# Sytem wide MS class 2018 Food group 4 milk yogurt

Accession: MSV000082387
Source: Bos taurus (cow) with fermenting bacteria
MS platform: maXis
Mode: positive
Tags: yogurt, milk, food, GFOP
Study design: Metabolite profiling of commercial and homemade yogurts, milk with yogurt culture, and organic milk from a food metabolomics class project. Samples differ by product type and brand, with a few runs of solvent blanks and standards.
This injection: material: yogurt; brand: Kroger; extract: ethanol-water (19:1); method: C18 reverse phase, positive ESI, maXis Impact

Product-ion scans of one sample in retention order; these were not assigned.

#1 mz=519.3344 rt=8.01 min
MZ=89.0626; rel_int=4
MZ=144.0767; rel_int=4
MZ=377.2129; rel_int=3
MZ=516.8207; rel_int=3
MZ=519.3323; rel_int=100

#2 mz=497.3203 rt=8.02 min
MZ=133.0843; rel_int=5
MZ=497.3186; rel_int=100

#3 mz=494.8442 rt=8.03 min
MZ=133.0887; rel_int=100

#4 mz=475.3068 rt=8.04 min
MZ=377.2173; rel_int=6
MZ=475.3062; rel_int=100

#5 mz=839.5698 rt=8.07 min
MZ=782.5625; rel_int=2
MZ=783.5709; rel_int=2
MZ=839.5697; rel_int=100

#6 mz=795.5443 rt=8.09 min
MZ=795.5419; rel_int=100

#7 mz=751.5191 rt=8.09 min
MZ=751.5168; rel_int=100

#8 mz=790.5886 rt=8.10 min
MZ=184.0725; rel_int=100
MZ=185.0790; rel_int=13
MZ=603.5374; rel_int=43
MZ=604.5463; rel_int=22
MZ=605.5271; rel_int=8
MZ=790.5971; rel_int=10

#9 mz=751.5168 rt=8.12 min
MZ=751.5197; rel_int=100

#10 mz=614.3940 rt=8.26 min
MZ=177.1115; rel_int=3
MZ=614.3929; rel_int=100

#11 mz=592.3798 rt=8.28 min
MZ=89.0597; rel_int=4
MZ=124.9987; rel_int=3
MZ=133.0863; rel_int=3
MZ=184.0727; rel_int=33
MZ=592.3795; rel_int=100

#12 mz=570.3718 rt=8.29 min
MZ=570.3661; rel_int=100
MZ=570.8678; rel_int=81

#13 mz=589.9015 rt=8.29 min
MZ=89.0615; rel_int=15
MZ=133.0845; rel_int=18
MZ=184.0744; rel_int=42
MZ=587.5497; rel_int=100

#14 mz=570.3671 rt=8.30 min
MZ=166.0909; rel_int=3
MZ=570.3628; rel_int=100

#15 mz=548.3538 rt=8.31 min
MZ=548.3540; rel_int=100
MZ=548.7650; rel_int=2

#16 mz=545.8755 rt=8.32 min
MZ=166.0931; rel_int=100

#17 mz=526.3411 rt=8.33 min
MZ=133.0875; rel_int=3
MZ=526.3392; rel_int=100

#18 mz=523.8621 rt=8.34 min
MZ=133.0874; rel_int=100

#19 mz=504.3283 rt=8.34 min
MZ=133.0860; rel_int=4
MZ=504.3268; rel_int=100

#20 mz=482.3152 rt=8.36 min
MZ=133.0878; rel_int=7
MZ=365.1004; rel_int=6
MZ=482.3148; rel_int=100

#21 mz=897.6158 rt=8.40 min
MZ=782.5604; rel_int=6
MZ=897.6134; rel_int=100

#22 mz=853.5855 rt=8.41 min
MZ=853.5844; rel_int=100

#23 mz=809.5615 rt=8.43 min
MZ=184.0714; rel_int=2
MZ=809.5585; rel_int=100

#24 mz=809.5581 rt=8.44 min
MZ=625.5196; rel_int=2
MZ=809.5598; rel_int=100

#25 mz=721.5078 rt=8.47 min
MZ=184.0765; rel_int=3
MZ=721.5073; rel_int=100

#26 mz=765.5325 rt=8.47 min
MZ=184.0742; rel_int=20
MZ=185.0755; rel_int=8
MZ=365.1060; rel_int=4
MZ=762.5873; rel_int=5
MZ=765.5341; rel_int=100

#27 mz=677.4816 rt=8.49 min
MZ=184.0724; rel_int=1
MZ=677.4805; rel_int=100

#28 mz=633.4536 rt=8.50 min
MZ=633.4548; rel_int=100

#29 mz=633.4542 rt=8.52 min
MZ=633.4556; rel_int=100

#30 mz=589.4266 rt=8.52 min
MZ=558.0168; rel_int=2
MZ=587.5489; rel_int=18
MZ=589.4285; rel_int=100

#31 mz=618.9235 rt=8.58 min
MZ=331.9567; rel_int=12
MZ=351.9566; rel_int=11
MZ=393.9714; rel_int=14
MZ=413.9762; rel_int=15
MZ=455.9860; rel_int=23
MZ=475.9917; rel_int=27
MZ=477.9897; rel_int=50
MZ=540.0049; rel_int=100
MZ=541.0064; rel_int=9
MZ=558.0168; rel_int=36

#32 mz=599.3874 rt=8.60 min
MZ=599.3865; rel_int=100

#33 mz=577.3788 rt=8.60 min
MZ=577.3749; rel_int=100
MZ=577.8751; rel_int=56

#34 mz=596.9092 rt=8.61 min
MZ=89.0591; rel_int=100

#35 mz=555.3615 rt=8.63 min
MZ=421.2462; rel_int=2
MZ=553.2675; rel_int=2
MZ=555.3613; rel_int=100

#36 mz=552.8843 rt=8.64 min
MZ=144.0755; rel_int=100

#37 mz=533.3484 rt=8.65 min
MZ=533.3467; rel_int=100

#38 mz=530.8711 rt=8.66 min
MZ=133.0849; rel_int=100

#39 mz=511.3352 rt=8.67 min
MZ=511.3352; rel_int=100

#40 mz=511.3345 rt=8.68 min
MZ=133.0857; rel_int=4
MZ=177.1154; rel_int=5
MZ=511.3344; rel_int=100

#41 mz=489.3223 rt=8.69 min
MZ=489.3235; rel_int=100

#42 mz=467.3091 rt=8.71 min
MZ=467.3091; rel_int=100

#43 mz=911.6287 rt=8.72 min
MZ=909.5644; rel_int=3
MZ=911.6289; rel_int=100

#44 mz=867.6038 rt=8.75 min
MZ=605.5589; rel_int=3
MZ=606.5626; rel_int=2
MZ=659.2825; rel_int=4
MZ=867.6019; rel_int=100

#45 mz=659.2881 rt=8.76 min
MZ=391.1603; rel_int=1
MZ=659.2880; rel_int=100

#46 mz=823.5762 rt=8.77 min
MZ=823.4751; rel_int=3
MZ=823.5755; rel_int=100

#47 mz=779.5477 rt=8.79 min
MZ=146.9814; rel_int=5
MZ=184.0744; rel_int=3
MZ=577.5184; rel_int=3
MZ=599.4910; rel_int=2
MZ=723.4919; rel_int=3
MZ=779.5493; rel_int=100

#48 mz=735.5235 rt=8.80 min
MZ=125.0008; rel_int=3
MZ=184.0737; rel_int=65
MZ=185.0778; rel_int=4
MZ=398.3744; rel_int=2
MZ=735.5225; rel_int=100

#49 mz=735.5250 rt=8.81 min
MZ=125.0001; rel_int=2
MZ=184.0743; rel_int=61
MZ=185.0766; rel_int=3
MZ=735.5248; rel_int=100

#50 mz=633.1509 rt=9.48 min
MZ=371.0992; rel_int=4
MZ=633.1516; rel_int=100

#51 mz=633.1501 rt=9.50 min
MZ=223.0626; rel_int=5
MZ=301.0628; rel_int=2
MZ=355.0697; rel_int=4
MZ=357.0672; rel_int=7
MZ=633.1498; rel_int=100

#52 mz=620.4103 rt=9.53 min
MZ=331.9538; rel_int=16
MZ=393.9702; rel_int=20
MZ=413.9767; rel_int=16
MZ=455.9896; rel_int=21
MZ=475.9951; rel_int=20
MZ=477.9866; rel_int=40
MZ=540.0033; rel_int=100
MZ=541.0105; rel_int=12
MZ=558.0178; rel_int=29
MZ=620.4127; rel_int=23

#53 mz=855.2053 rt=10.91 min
MZ=355.0678; rel_int=4
MZ=356.0702; rel_int=3
MZ=357.0670; rel_int=6
MZ=373.1031; rel_int=2
MZ=855.2029; rel_int=100

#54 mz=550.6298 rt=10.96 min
MZ=135.0004; rel_int=5
MZ=173.9888; rel_int=5
MZ=550.6285; rel_int=100

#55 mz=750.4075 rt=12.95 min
MZ=195.9720; rel_int=4
MZ=237.9792; rel_int=4
MZ=317.8784; rel_int=3
MZ=693.3444; rel_int=3
MZ=709.3799; rel_int=100
MZ=710.3815; rel_int=60
MZ=711.3785; rel_int=55
MZ=712.3829; rel_int=20

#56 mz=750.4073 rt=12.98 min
MZ=317.8782; rel_int=3
MZ=709.3814; rel_int=100
MZ=710.3841; rel_int=51
MZ=711.3796; rel_int=54
MZ=712.3840; rel_int=20
MZ=713.3915; rel_int=3

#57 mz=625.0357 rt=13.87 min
MZ=475.9935; rel_int=3
MZ=477.9895; rel_int=5
MZ=540.0059; rel_int=13
MZ=558.0174; rel_int=5
MZ=622.0289; rel_int=100
MZ=623.0319; rel_int=17

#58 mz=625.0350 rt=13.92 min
MZ=477.9893; rel_int=5
MZ=540.0064; rel_int=13
MZ=558.0164; rel_int=5
MZ=622.0294; rel_int=100
MZ=623.0322; rel_int=18
